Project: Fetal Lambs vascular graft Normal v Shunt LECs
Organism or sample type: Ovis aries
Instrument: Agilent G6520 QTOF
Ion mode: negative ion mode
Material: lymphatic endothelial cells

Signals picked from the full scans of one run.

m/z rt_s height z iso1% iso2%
305.223 501 1.2e3 - - -
218.924 501 7.6e2 - - -
280.236 502 1.3e3 - - -
196.878 502 1.2e3 - - -
243.972 502 1.1e3 - - -
434.869 502 9.4e2 - - -
180.996 503 1.1e3 - - -
188.999 503 8.7e2 - - -
222.025 503 7.9e2 - - -
138.943 504 1.2e3 - - -
424.836 504 1.1e3 - - -
416.810 505 9.0e2 - - -
214.142 505 7.9e2 - - -
228.937 506 9.5e2 - - -
304.985 507 1.3e3 - - -
249.150 507 1.1e3 - - -
276.945 508 1.2e3 - - -
168.835 508 8.8e2 - - -
194.879 509 1.6e3 - - -
230.985 509 9.6e2 - - -
134.973 509 9.5e2 - - -
434.865 509 8.4e2 - - -
305.216 510 1.2e3 - - -
214.145 510 8.6e2 - - -
209.005 510 7.8e2 - - -
304.988 511 1.5e3 - - -
426.838 512 8.4e2 - - -
339.204 512 7.8e2 - - -
184.961 513 1.1e3 - - -
280.986 513 1.0e3 - - -
235.181 513 9.8e2 - - -
129.092 514 1.1e3 - - -
265.149 515 1.3e3 - - -
319.229 515 1.2e3 - - -
196.875 515 1.1e3 - - -
194.985 515 9.7e2 - - -
138.942 515 9.5e2 - - -
236.007 515 7.8e2 - - -
192.882 516 1.2e3 - - -
424.838 516 1.1e3 - - -
406.859 516 1.0e3 - - -
204.909 516 8.8e2 - - -
256.899 517 1.2e3 - - -
414.815 517 1.1e3 - - -
180.861 517 8.3e2 - - -
302.989 518 1.6e3 - - -
170.833 519 1.4e3 - - -
177.041 520 9.9e2 - - -
807.989 521 1.1e3 - - -
426.836 522 7.6e2 - - -
249.975 523 1.2e3 - - -
984.993 523 9.3e2 - - -
262.932 523 9.0e2 - - -
228.935 523 7.8e2 - - -
247.056 524 1.2e3 - - -
278.945 524 8.6e2 - - -
438.853 525 9.1e2 - - -
176.047 526 1.5e3 - - -
235.181 526 9.4e2 - - -
498.874 527 7.7e2 - - -
157.086 528 7.6e2 - - -
194.880 529 1.2e3 - - -
867.006 529 1.0e3 - - -
262.931 529 9.0e2 - - -
330.976 529 7.8e2 - - -
420.857 529 7.7e2 - - -
204.913 530 1.1e3 - - -
151.056 531 1.4e3 - - -
187.009 531 1.2e3 - - -
305.216 531 1.1e3 - - -
168.836 531 1.0e3 - - -
396.842 531 9.1e2 - - -
186.964 532 8.0e2 - - -
243.970 533 9.9e2 - - -
198.968 533 8.4e2 - - -
394.844 533 8.2e2 - - -
438.859 534 8.5e2 - - -
285.101 535 1.2e3 - - -
134.979 535 8.8e2 - - -
445.183 535 8.6e2 - - -
228.943 535 8.2e2 - - -
410.842 536 1.2e3 - - -
305.220 536 1.2e3 - - -
202.032 536 9.3e2 - - -
177.038 537 1.2e3 - - -
202.987 538 1.5e3 - - -
151.053 538 1.2e3 - - -
208.069 538 9.4e2 - - -
325.184 539 1.4e3 - - -
414.812 539 1.3e3 - - -
416.809 539 8.7e2 - - -
414.819 540 1.0e3 - - -
269.246 541 8.7e2 - - -
323.009 542 1.2e3 - - -
293.185 542 8.3e2 - - -
881.025 543 1.4e3 1 31 -
304.990 543 1.0e3 - - -
412.823 544 1.5e3 - - -
130.992 544 1.3e3 - - -
204.911 544 9.2e2 - - -
